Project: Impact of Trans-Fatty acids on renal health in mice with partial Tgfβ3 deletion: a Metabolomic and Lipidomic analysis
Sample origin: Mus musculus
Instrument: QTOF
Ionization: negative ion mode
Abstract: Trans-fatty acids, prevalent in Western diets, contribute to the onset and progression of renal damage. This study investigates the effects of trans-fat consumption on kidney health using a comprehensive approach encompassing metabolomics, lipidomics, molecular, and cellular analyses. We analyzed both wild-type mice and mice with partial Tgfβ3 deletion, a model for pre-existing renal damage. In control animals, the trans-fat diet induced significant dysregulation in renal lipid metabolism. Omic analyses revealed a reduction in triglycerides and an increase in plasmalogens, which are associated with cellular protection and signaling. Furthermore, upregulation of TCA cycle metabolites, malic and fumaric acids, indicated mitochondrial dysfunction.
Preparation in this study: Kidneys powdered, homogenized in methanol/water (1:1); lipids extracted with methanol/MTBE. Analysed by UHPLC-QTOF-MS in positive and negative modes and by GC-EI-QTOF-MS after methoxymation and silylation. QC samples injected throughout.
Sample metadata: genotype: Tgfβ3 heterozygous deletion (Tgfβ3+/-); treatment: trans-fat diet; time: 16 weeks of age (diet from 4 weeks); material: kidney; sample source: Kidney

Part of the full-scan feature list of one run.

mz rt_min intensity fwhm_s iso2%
470.159 3.90 1.9e3 11 -
456.182 3.90 1.6e3 10 -
409.191 3.90 1.2e3 6 -
152.902 3.90 1.1e3 5 -
618.216 3.90 1.1e3 10 -
558.162 3.90 1.0e3 7 -
466.165 3.92 1.3e3 10 -
389.208 3.92 1.0e3 14 -
427.228 3.92 9.3e2 7 -
552.367 3.94 2.3e3 21 -
425.164 3.94 1.6e3 12 -
466.209 3.97 9.1e2 11 -
188.948 3.97 9.1e2 60 -
263.867 3.99 9.3e2 139 -
636.350 4.02 2.2e3 17 -
460.003 4.04 2.0e3 511 -
620.331 4.04 1.1e3 19 -
713.285 4.04 9.6e2 19 -
438.271 4.07 1.3e3 30 -
283.008 4.07 9.7e2 120 -
256.954 4.09 1.4e3 102 -
624.223 4.10 1.7e3 26 -
637.353 4.10 8.8e2 21 -
546.282 4.14 2.8e3 31 -
623.217 4.15 2.5e3 27 -
123.005 4.17 1.2e3 202 -
256.934 4.19 1.3e3 247 -
152.995 4.20 1.7e3 30 -
409.273 4.22 1.7e3 19 -
506.325 4.22 9.5e2 27 -
235.926 4.24 1.6e3 23 -
473.283 4.34 1.6e3 52 -
434.295 4.34 1.1e3 8 -
221.975 4.34 9.3e2 15 -
297.244 4.35 8.6e2 32 -
218.869 4.37 1.2e3 107 -
299.259 4.37 9.6e2 18 -
594.217 4.40 2.5e3 11 24
323.220 4.40 2.2e3 9 -
365.211 4.40 2.0e3 11 -
